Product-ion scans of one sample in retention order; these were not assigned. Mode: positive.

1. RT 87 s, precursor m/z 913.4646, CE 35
1) 127.9045 342
2) 187.2329 405
3) 226.8829 423
4) 285.9657 464
5) 322.2121 495
6) 327.2807 491
7) 438.8657 461
8) 443.0264 609
9) 511.4692 596
10) 675.5924 521
11) 738.2446 588
12) 913.4598 999

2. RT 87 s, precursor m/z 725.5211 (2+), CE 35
1) 131.0703 112
2) 133.0858 999
3) 134.0892 91
4) 155.0990 86
5) 173.4589 849
6) 177.1120 517
7) 199.1251 114
8) 219.1216 63
9) 221.1386 351
10) 243.1518 153
11) 283.1754 102
12) 309.1906 96
13) 341.3417 215
14) 353.2174 108
15) 385.3675 154
16) 397.2415 70
17) 617.9587 66
18) 665.2234 73
19) 717.5093 155
20) 725.5223 241
21) 1004.6202 75
22) 1040.2007 67
23) 1080.7970 125
24) 1081.8035 126
25) 1125.8358 100
26) 1168.8457 95
27) 1169.8507 79
28) 1276.6892 78

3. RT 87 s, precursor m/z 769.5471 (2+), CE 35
1) 131.0704 99
2) 133.0858 999
3) 173.4562 495
4) 173.4651 227
5) 173.4707 67
6) 175.0961 79
7) 177.1121 571
8) 199.1253 228
9) 221.1384 366
10) 243.1518 91
11) 265.1644 84
12) 283.1746 100
13) 298.8932 69
14) 309.1905 119
15) 341.3416 230
16) 353.2167 121
17) 385.3691 99
18) 397.2437 72
19) 478.9964 61
20) 761.5347 128
21) 769.5483 164
22) 1048.6484 75
23) 1168.8435 63
24) 1212.8770 82
25) 1213.8840 114
26) 1300.9298 94
27) 1301.9347 84
28) 1344.9513 77

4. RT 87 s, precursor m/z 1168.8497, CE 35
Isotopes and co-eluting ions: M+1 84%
1) 125.0165 342
2) 133.0859 999
3) 143.0813 448
4) 170.2047 363
5) 171.0760 706
6) 177.1117 481
7) 217.7980 372
8) 793.6057 534
9) 1137.3835 477
10) 1137.5405 532
11) 1154.5299 659

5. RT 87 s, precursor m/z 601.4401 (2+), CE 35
1) 117.0909 169
2) 133.0858 999
3) 134.0891 179
4) 155.0989 84
5) 173.4541 335
6) 173.4637 591
7) 177.1043 74
8) 177.1122 387
9) 192.6502 56
10) 199.1255 90
11) 221.1384 227
12) 243.1519 85
13) 251.6644 64
14) 261.3179 67
15) 265.1645 97
16) 283.1753 109
17) 310.1966 63
18) 312.4377 58
19) 313.3112 87
20) 314.3129 95
21) 314.4258 59
22) 417.2638 77
23) 466.8225 71
24) 593.4294 111
25) 784.4886 75
26) 828.5068 71
27) 965.7154 79
28) 1009.7448 101

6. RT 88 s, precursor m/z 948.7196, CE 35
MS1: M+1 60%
1) 95.9407 107
2) 122.1604 162
3) 133.0858 999
4) 168.1760 176
5) 175.0967 214
6) 177.1122 533
7) 192.9730 175
8) 195.1936 185
9) 233.1654 201
10) 282.9901 232
11) 341.3427 210
12) 371.3588 229
13) 463.4281 223
14) 528.9922 243
15) 569.3200 233
16) 932.6985 333

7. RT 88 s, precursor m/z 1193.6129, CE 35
1) 118.8895 267
2) 127.0867 282
3) 133.0859 385
4) 140.9881 249
5) 143.0816 388
6) 155.0813 308
7) 171.0765 701
8) 206.0130 307
9) 259.2445 355
10) 259.9105 315
11) 282.1010 334
12) 292.9850 317
13) 393.0293 426
14) 479.2672 382
15) 639.8147 342
16) 861.7802 393
17) 1188.2649 362
18) 1193.6196 999

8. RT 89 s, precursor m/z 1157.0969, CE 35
1) 108.9211 341
2) 127.0866 512
3) 143.0817 588
4) 171.0763 937
5) 172.7946 488
6) 412.9218 662
7) 591.7615 880
8) 618.9034 822
9) 955.3358 739
10) 1145.5520 999

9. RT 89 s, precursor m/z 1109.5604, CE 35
1) 110.0473 153
2) 113.9965 166
3) 171.0763 380
4) 196.1731 271
5) 204.9837 226
6) 292.9951 266
7) 318.8010 245
8) 407.8876 283
9) 439.6830 309
10) 513.1830 294
11) 537.5087 276
12) 814.4233 309
13) 915.4578 273
14) 973.5886 301
15) 977.0472 279
16) 978.2264 320
17) 1019.0771 321
18) 1095.2716 347
19) 1109.5640 999

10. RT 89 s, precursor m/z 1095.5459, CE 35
1) 127.1337 174
2) 143.0814 285
3) 143.0945 216
4) 148.8597 228
5) 171.0769 301
6) 263.2628 223
7) 286.8489 259
8) 293.2351 245
9) 339.3264 245
10) 364.9642 244
11) 398.9879 342
12) 575.4203 304
13) 713.5804 327
14) 1095.5585 999

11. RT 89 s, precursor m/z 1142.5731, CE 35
1) 114.0021 528
2) 122.1045 449
3) 129.1022 630
4) 131.0813 632
5) 143.0816 999
6) 145.0615 613
7) 148.0413 601
8) 155.0816 744
9) 171.0767 847
10) 171.8360 725
11) 211.8395 724
12) 238.8349 637
13) 288.9985 684
14) 317.3733 697
15) 462.3255 782
16) 955.3141 863
17) 1087.4089 877

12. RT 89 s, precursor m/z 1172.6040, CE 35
1) 153.0883 428
2) 153.1022 417
3) 155.0814 946
4) 171.0769 999
5) 258.2786 455
6) 675.6863 531
7) 796.5052 546
8) 1093.7844 635

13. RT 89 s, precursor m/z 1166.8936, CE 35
1) 116.0367 349
2) 127.0863 616
3) 127.8363 477
4) 133.0856 608
5) 141.0247 436
6) 165.9839 565
7) 171.0765 999
8) 173.1327 459
9) 259.7309 552
10) 516.7596 632
11) 606.7173 617
12) 654.0089 595
13) 681.2455 577
14) 750.1232 600
15) 843.1755 682

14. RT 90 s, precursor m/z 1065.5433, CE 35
1) 143.0813 296
2) 153.0666 210
3) 163.1241 250
4) 171.0762 296
5) 174.1459 225
6) 177.1472 258
7) 181.1169 217
8) 184.8661 232
9) 226.1187 303
10) 442.8385 345
11) 545.6322 327
12) 972.1284 294
13) 1052.4071 367
14) 1065.5370 999

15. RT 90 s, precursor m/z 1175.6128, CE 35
1) 117.8906 77
2) 143.0817 105
3) 155.0815 97
4) 171.0765 158
5) 226.1184 115
6) 268.1284 108
7) 551.5105 103
8) 1159.8516 160
9) 1160.9148 136
10) 1161.0471 166
11) 1175.5984 999

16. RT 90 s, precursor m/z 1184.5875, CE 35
1) 127.0865 194
2) 129.1017 106
3) 130.9682 101
4) 133.0858 585
5) 171.0766 221
6) 177.1122 242
7) 189.9383 128
8) 212.7968 113
9) 226.1186 173
10) 236.7833 109
11) 353.0195 146
12) 357.7952 116
13) 379.1706 113
14) 379.1980 126
15) 448.4154 128
16) 578.2253 127
17) 694.9160 125
18) 713.6455 142
19) 1167.8193 142
20) 1184.5953 999

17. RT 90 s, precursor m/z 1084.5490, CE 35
1) 111.0260 102
2) 127.0868 204
3) 155.0814 215
4) 160.0132 132
5) 162.8480 123
6) 171.0765 288
7) 171.8185 134
8) 217.1322 140
9) 447.3283 208
10) 458.3978 190
11) 570.9040 157
12) 640.8600 180
13) 740.8870 175
14) 849.5136 171
15) 966.4830 187
16) 1084.5548 999

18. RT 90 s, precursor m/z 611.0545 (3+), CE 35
1) 155.0996 69
2) 155.6006 70
3) 162.1722 65
4) 167.0064 72
5) 173.4565 999
6) 173.4660 286
7) 177.1122 709
8) 199.1253 303
9) 221.1385 534
10) 229.6517 162
11) 243.1526 113
12) 250.4889 66
13) 251.6640 72
14) 265.1643 145
15) 283.1754 150
16) 397.2436 104
17) 496.3033 78
18) 496.4698 85
19) 530.8795 74
20) 535.3782 79
21) 723.4348 99
22) 740.4685 85
23) 784.4927 84
24) 828.5082 97
25) 855.5232 100
26) 941.4273 80
27) 960.5906 123
28) 1048.6377 88

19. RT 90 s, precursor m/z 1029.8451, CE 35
1) 112.1329 396
2) 129.1022 350
3) 143.0816 330
4) 155.0813 689
5) 171.0761 999
6) 184.1522 427
7) 185.8063 441
8) 226.1187 609
9) 268.1286 588
10) 292.0798 440
11) 312.0677 502
12) 380.1590 498
13) 950.6770 614
14) 1029.8582 970

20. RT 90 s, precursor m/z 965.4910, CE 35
1) 103.0886 386
2) 110.9356 339
3) 131.0704 420
4) 133.0858 999
5) 155.0815 660
6) 163.8166 526
7) 169.1337 647
8) 171.0760 927
9) 390.0399 595
10) 433.1449 646
11) 447.6720 551
12) 462.8819 606
13) 629.5411 586
14) 846.0828 618
15) 931.7492 602

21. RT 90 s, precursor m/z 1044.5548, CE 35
1) 112.1505 304
2) 127.0866 727
3) 143.0813 487
4) 155.0813 999
5) 188.1028 529
6) 226.1197 673
7) 231.0092 477
8) 415.8015 535
9) 450.9283 540
10) 741.1622 649
11) 1026.9893 564
12) 1040.8707 657

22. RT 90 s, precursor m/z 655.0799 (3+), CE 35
1) 155.0989 157
2) 173.4592 999
3) 176.8351 115
4) 177.1121 579
5) 191.9584 143
6) 194.3924 130
7) 199.1254 250
8) 209.0388 134
9) 209.3573 133
10) 221.1382 374
11) 243.1511 294
12) 283.1748 172
13) 293.4018 144
14) 406.3594 142
15) 425.4091 152
16) 449.7231 163
17) 466.2591 162
18) 824.4288 191
19) 1145.8706 173
20) 1301.5085 161

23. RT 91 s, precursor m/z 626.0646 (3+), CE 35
1) 157.7053 77
2) 167.5284 69
3) 173.4533 322
4) 173.4628 999
5) 177.1121 642
6) 199.1251 212
7) 216.1253 76
8) 221.1386 423
9) 243.1514 154
10) 251.6644 95
11) 265.1656 100
12) 283.1759 159
13) 353.2173 104
14) 361.5377 86
15) 397.2418 130
16) 421.9684 92
17) 784.6062 148
18) 872.5433 103
19) 928.5193 94
20) 1512.6208 100
21) 1682.7703 93

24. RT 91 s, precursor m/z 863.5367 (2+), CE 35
1) 143.0817 123
2) 149.4847 112
3) 155.0813 140
4) 165.1357 97
5) 171.0764 121
6) 173.4554 999
7) 173.4647 809
8) 175.0958 160
9) 177.1122 615
10) 183.8652 91
11) 199.1260 115
12) 221.1397 203
13) 265.1654 183
14) 280.1281 116
15) 298.6909 103
16) 329.1938 130
17) 332.3479 120
18) 333.8807 137
19) 351.1066 129
20) 421.6647 125
21) 454.3394 130
22) 1444.8781 187

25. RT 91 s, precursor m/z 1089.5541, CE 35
1) 115.0867 96
2) 120.9671 70
3) 127.0865 135
4) 129.1024 100
5) 143.0815 207
6) 169.0970 94
7) 171.0763 187
8) 185.0918 101
9) 226.1194 152
10) 228.2084 106
11) 242.1508 129
12) 254.1134 114
13) 285.1560 121
14) 402.2502 112
15) 606.2190 113
16) 681.5217 103
17) 846.3571 98
18) 891.8698 132
19) 1058.0193 156
20) 1089.5592 999

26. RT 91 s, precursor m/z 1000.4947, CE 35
1) 115.0864 83
2) 120.0805 132
3) 127.0865 185
4) 129.1019 193
5) 143.0811 153
6) 155.0816 109
7) 155.1535 101
8) 171.0765 221
9) 178.0997 101
10) 183.0763 108
11) 210.1381 109
12) 226.1174 127
13) 231.8804 107
14) 242.1505 155
15) 268.1288 128
16) 272.1689 104
17) 968.4658 128
18) 998.5763 133
19) 1000.5051 999

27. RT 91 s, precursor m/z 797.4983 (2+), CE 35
1) 133.0858 999
2) 173.4585 628
3) 177.1121 624
4) 199.1251 127
5) 207.6390 129
6) 221.1383 425
7) 243.1518 181
8) 283.1410 69
9) 283.1747 108
10) 309.1905 68
11) 327.2003 81
12) 342.3942 65
13) 353.2149 71
14) 459.0417 69
15) 467.7406 65
16) 505.8998 65
17) 649.8588 73
18) 791.4013 89
19) 791.9973 68
20) 938.3616 67
21) 951.0552 69
22) 960.6058 69
23) 1092.6660 119
24) 1136.7031 76
25) 1180.7296 79
26) 1224.7557 103
27) 1384.8978 74
28) 1585.1315 76

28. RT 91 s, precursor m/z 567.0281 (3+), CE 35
1) 146.0941 97
2) 155.0988 188
3) 173.4598 842
4) 175.0964 126
5) 177.1120 999
6) 199.1253 334
7) 199.6272 98
8) 219.1230 97
9) 221.1384 711
10) 221.6400 142
11) 226.9081 92
12) 229.6519 146
13) 239.1482 89
14) 243.1511 218
15) 272.8210 106
16) 283.1750 176
17) 283.2565 86
18) 309.1906 237
19) 314.1344 88
20) 327.2015 107
21) 336.0396 84
22) 353.2179 133
23) 397.2452 101
24) 634.3970 108
25) 635.3931 118
26) 768.7970 93
27) 995.1382 107
28) 1074.5117 96

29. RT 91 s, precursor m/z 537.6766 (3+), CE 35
1) 146.0939 74
2) 155.0988 167
3) 173.4607 676
4) 175.0968 114
5) 177.1121 999
6) 199.1251 342
7) 199.6271 116
8) 221.1384 532
9) 221.6399 132
10) 229.6506 70
11) 243.1517 136
12) 251.6653 96
13) 265.1645 151
14) 283.1755 147
15) 283.2638 79
16) 309.1916 128
17) 327.1989 76
18) 353.2182 140
19) 397.2437 98
20) 488.6042 72
21) 638.8221 75
22) 824.4340 89
23) 828.5120 72
24) 872.5422 102
25) 914.8547 74
26) 916.5711 71
27) 989.3662 72
28) 1317.3619 71

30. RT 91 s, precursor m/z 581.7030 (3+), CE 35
1) 146.0938 72
2) 155.0989 104
3) 166.5186 50
4) 168.1073 63
5) 173.4570 999
6) 173.4665 203
7) 177.1121 563
8) 187.2915 57
9) 188.2613 53
10) 199.1252 163
11) 221.1384 362
12) 229.6526 55
13) 243.1522 64
14) 244.7144 62
15) 341.1185 58
16) 353.2189 74
17) 358.9239 55
18) 397.2117 53
19) 797.5042 69
20) 822.6129 64
21) 1122.2728 68
22) 1379.7823 73
23) 1381.4122 71

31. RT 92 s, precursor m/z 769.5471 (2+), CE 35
1) 131.0701 205
2) 133.0857 999
3) 148.9343 86
4) 157.1648 97
5) 168.2980 84
6) 173.4543 564
7) 173.4638 863
8) 177.1120 639
9) 186.3709 102
10) 199.1253 220
11) 221.1382 264
12) 243.1511 137
13) 265.1651 104
14) 308.8869 106
15) 309.1907 123
16) 312.4740 91
17) 341.3417 159
18) 353.2190 114
19) 385.3675 223
20) 540.2684 123
21) 554.3765 108
22) 579.8004 122
23) 718.5513 111
24) 765.5734 114
25) 927.3181 127
26) 1058.2123 115
27) 1066.6367 113
28) 1212.8672 132

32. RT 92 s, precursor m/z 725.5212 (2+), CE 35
1) 131.0702 76
2) 133.0858 999
3) 134.0891 113
4) 171.0764 56
5) 173.4556 296
6) 173.4650 178
7) 175.0968 59
8) 177.1121 458
9) 177.6128 57
10) 178.1150 56
11) 199.1252 156
12) 199.6274 66
13) 221.1383 256
14) 222.0684 57
15) 230.1530 57
16) 243.1519 83
17) 265.1649 83
18) 283.1752 114
19) 309.1904 91
20) 341.3427 125
21) 377.2122 63
22) 385.3682 66
23) 397.2439 67
24) 476.3135 62
25) 727.9838 57
26) 873.5432 65
27) 1125.8352 109
28) 1351.4808 67

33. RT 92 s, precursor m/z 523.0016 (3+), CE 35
1) 131.0702 68
2) 133.0858 999
3) 155.0991 103
4) 160.2793 45
5) 161.9737 39
6) 164.7740 43
7) 173.4536 124
8) 173.4627 481
9) 175.0966 79
10) 177.1121 511
11) 191.6255 47
12) 199.1253 301
13) 206.0804 47
14) 221.1384 509
15) 240.5422 47
16) 243.1516 93
17) 265.1643 71
18) 283.1752 79
19) 309.1911 74
20) 353.2177 103
21) 397.2438 72
22) 622.3098 58
23) 652.4127 110
24) 696.4371 68
25) 779.8965 63
26) 875.6354 56
27) 960.5901 69
28) 1004.6225 75

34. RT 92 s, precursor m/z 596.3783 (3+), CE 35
1) 155.0993 233
2) 173.4546 812
3) 173.4642 999
4) 177.1120 747
5) 199.1253 242
6) 221.1386 451
7) 237.9851 135
8) 243.1524 186
9) 246.1538 141
10) 285.2849 146
11) 327.2019 152
12) 333.3109 148
13) 334.6009 151
14) 346.0839 145
15) 370.3753 157
16) 426.4137 136
17) 579.4824 373
18) 589.4126 153
19) 767.4673 211
20) 878.3221 153
21) 938.9652 142
22) 984.4326 162
23) 1083.2045 173
24) 1084.9290 140
25) 1085.7657 160
26) 1152.5645 147
27) 1189.6951 147
28) 1470.4703 149

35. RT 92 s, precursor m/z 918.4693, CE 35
1) 100.9287 383
2) 103.9090 400
3) 104.8750 419
4) 107.0842 381
5) 169.1337 621
6) 171.0768 915
7) 181.0965 814
8) 190.1748 685
9) 209.9659 675
10) 239.7427 644
11) 247.2641 640
12) 288.9193 669
13) 446.3686 738
14) 531.9527 858
15) 671.2463 762
16) 767.1691 803
17) 768.2523 999

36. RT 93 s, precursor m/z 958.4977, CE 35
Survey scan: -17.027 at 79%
1) 103.0538 94
2) 115.0866 208
3) 120.0805 152
4) 120.8915 103
5) 122.8943 113
6) 129.1023 106
7) 143.0815 253
8) 155.0813 152
9) 171.0765 303
10) 183.1135 182
11) 241.9457 128
12) 426.2477 175
13) 427.7526 177
14) 428.6633 142
15) 707.3652 159
16) 744.5811 174
17) 894.9457 176
18) 958.4841 999

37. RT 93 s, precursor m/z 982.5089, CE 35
1) 109.9460 112
2) 120.0812 121
3) 127.0865 174
4) 143.0815 134
5) 155.0814 125
6) 157.0228 118
7) 171.0767 197
8) 193.7688 133
9) 226.1189 150
10) 274.2885 147
11) 371.4508 170
12) 508.4937 150
13) 605.4211 162
14) 681.3535 224
15) 681.8484 172
16) 741.3101 138
17) 744.9580 159
18) 804.8867 162
19) 976.1594 181
20) 982.5051 999

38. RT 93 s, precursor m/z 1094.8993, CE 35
1) 109.9850 292
2) 127.0863 349
3) 134.8519 289
4) 143.0817 559
5) 145.9538 341
6) 162.8226 383
7) 171.0765 999
8) 188.1030 493
9) 242.1507 467
10) 268.1293 419
11) 393.3194 394
12) 498.1044 426
13) 659.1580 495
14) 664.2025 487
15) 731.2751 504
16) 1068.1302 509
17) 1094.8970 907

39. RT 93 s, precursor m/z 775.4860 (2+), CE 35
1) 131.0700 52
2) 133.0858 616
3) 137.7198 43
4) 143.1145 45
5) 144.6207 43
6) 155.0817 65
7) 155.0991 56
8) 168.9065 51
9) 171.0764 62
10) 173.4526 147
11) 173.4619 999
12) 177.1121 289
13) 182.2607 52
14) 221.1386 165
15) 283.1756 56
16) 329.5730 56
17) 331.7395 62
18) 389.2278 59
19) 401.3553 56
20) 468.4045 62
21) 620.9639 59
22) 626.3129 96
23) 734.3150 69
24) 929.7766 78
25) 1082.6843 61

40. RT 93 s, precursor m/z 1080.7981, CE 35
1) 130.0365 561
2) 133.0858 946
3) 139.1153 655
4) 152.9507 537
5) 155.0816 785
6) 162.9317 535
7) 171.0770 777
8) 177.1114 999
9) 193.9088 718
10) 212.7585 662
11) 237.0518 749
12) 829.7108 898
13) 974.3798 753
14) 1071.4884 871

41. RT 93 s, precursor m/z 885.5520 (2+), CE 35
1) 154.0001 182
2) 155.0814 164
3) 173.4540 474
4) 173.4633 999
5) 175.0978 182
6) 177.1122 371
7) 188.7322 155
8) 191.5195 172
9) 206.1359 175
10) 226.1186 255
11) 378.1496 176
12) 503.3670 181
13) 509.5412 166
14) 818.2005 184
15) 877.4355 189
16) 1173.6462 198

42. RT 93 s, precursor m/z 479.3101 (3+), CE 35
1) 124.0806 71
2) 131.0703 53
3) 133.0858 999
4) 134.0890 89
5) 147.3437 60
6) 147.3539 154
7) 147.3645 101
8) 147.3735 58
9) 155.0987 59
10) 173.4634 268
11) 177.1123 478
12) 199.1252 236
13) 199.6277 68
14) 221.1385 337
15) 243.1513 134
16) 283.1747 123
17) 299.7333 53
18) 353.2174 60
19) 412.8657 54
20) 472.8596 63
21) 552.1307 54
22) 591.3585 83
23) 608.3832 54
24) 635.3839 66
25) 791.8582 75
26) 1143.2318 60
27) 1279.0966 59
28) 1348.1199 55

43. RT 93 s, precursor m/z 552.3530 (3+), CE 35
1) 142.8797 127
2) 155.0989 245
3) 163.4715 118
4) 168.1070 138
5) 173.4548 783
6) 173.4644 846
7) 177.1120 999
8) 177.5600 134
9) 184.5013 154
10) 188.6875 154
11) 209.8978 134
12) 221.1384 520
13) 221.1759 135
14) 223.4277 140
15) 225.2755 161
16) 228.3761 145
17) 263.9201 144
18) 265.1650 216
19) 327.2012 177
20) 387.8376 174
21) 421.1140 182
22) 535.4562 429
23) 635.3837 179
24) 662.4075 194
25) 872.5425 192
26) 874.1083 174

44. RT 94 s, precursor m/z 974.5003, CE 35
1) 101.0367 132
2) 127.9364 148
3) 136.1814 150
4) 140.9151 173
5) 155.0818 268
6) 436.0424 218
7) 447.4241 221
8) 486.4854 227
9) 510.2762 201
10) 729.7656 244
11) 741.8441 242
12) 974.4952 999

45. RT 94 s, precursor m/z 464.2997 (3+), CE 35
1) 124.0805 84
2) 131.0703 59
3) 133.0858 827
4) 145.7194 57
5) 155.0992 91
6) 173.4528 171
7) 173.4620 999
8) 175.1394 72
9) 177.1120 535
10) 199.1248 124
11) 207.3017 66
12) 221.1385 282
13) 221.6401 89
14) 240.4438 67
15) 268.8422 67
16) 283.1761 91
17) 308.1247 83
18) 309.1915 93
19) 315.8446 79
20) 330.0987 78
21) 397.2463 89
22) 447.4045 210
23) 624.2842 85
24) 913.0662 83
25) 1010.0746 77
26) 1117.3373 93

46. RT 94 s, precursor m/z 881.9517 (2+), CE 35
1) 143.1177 57
2) 170.5082 50
3) 171.0767 111
4) 173.4605 999
5) 177.6359 45
6) 184.0811 49
7) 184.4677 53
8) 240.1342 55
9) 242.1493 72
10) 267.8745 51
11) 278.6359 52
12) 286.1397 52
13) 297.0746 75
14) 313.1867 69
15) 319.6616 57
16) 409.1893 66
17) 457.9199 70
18) 703.3442 101
19) 703.8420 67
20) 860.4249 60
21) 881.9524 486
22) 1056.5699 66
23) 1249.8058 74
24) 1490.6272 58

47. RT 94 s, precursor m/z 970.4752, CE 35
1) 96.0993 149
2) 146.1799 275
3) 155.1158 294
4) 163.0975 263
5) 171.0762 386
6) 251.9994 362
7) 833.5670 363
8) 949.1049 361
9) 970.4630 999

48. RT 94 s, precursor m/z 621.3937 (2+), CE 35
1) 113.2600 54
2) 117.0910 72
3) 117.4922 61
4) 121.0945 54
5) 127.7936 73
6) 133.0858 661
7) 149.7414 76
8) 170.2720 75
9) 173.4594 999
10) 177.1122 340
11) 199.1253 96
12) 221.1383 233
13) 353.2192 102
14) 370.4457 102
15) 454.9404 105
16) 476.4221 116
17) 654.3142 112
18) 770.3861 100

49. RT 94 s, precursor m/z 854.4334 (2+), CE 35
1) 139.9717 97
2) 147.3204 146
3) 147.3395 216
4) 147.3488 221
5) 147.3591 364
6) 147.3697 156
7) 147.3786 180
8) 147.3887 118
9) 159.7860 115
10) 161.6164 119
11) 161.9637 105
12) 171.0769 256
13) 173.4585 999
14) 202.8763 115
15) 226.1189 155
16) 228.1346 180
17) 242.1499 228
18) 244.8378 132
19) 249.5704 135
20) 290.4263 142
21) 396.1926 151
22) 402.5651 142
23) 790.3826 255
24) 841.2569 157
25) 1442.9567 173

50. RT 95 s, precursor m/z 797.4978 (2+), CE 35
1) 133.0858 344
2) 159.0095 102
3) 169.0971 126
4) 173.4568 999
5) 173.4658 228
6) 177.1122 192
7) 221.1386 258
8) 233.9806 105
9) 287.3903 127
10) 310.1830 104
11) 321.3057 125
12) 339.2994 114
13) 347.7865 107
14) 743.9078 121
15) 829.0620 118
16) 929.9941 135

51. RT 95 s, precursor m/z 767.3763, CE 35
1) 86.0600 515
2) 86.0965 562
3) 120.0807 395
4) 127.0865 999
5) 129.1021 359
6) 155.0813 492
7) 164.9148 261
8) 169.1331 362
9) 171.0761 454
10) 173.0437 261
11) 188.0505 297
12) 201.2402 284
13) 205.8311 312
14) 209.0109 287
15) 211.1079 292
16) 272.0994 310
17) 283.1414 323
18) 313.0566 361
19) 344.4254 332
20) 625.1482 352
21) 659.0941 353
22) 744.9963 401

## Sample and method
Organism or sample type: Homo sapiens
Instrument: Obitrap ID-X Tribrid
Run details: decomposition stage: Fresh; method: reversed-phase C18, positive ESI, lipidomics; time: 2-10 days (fresh, pre-placement); material: tibial bone; clinical group: deceased body donor
Title: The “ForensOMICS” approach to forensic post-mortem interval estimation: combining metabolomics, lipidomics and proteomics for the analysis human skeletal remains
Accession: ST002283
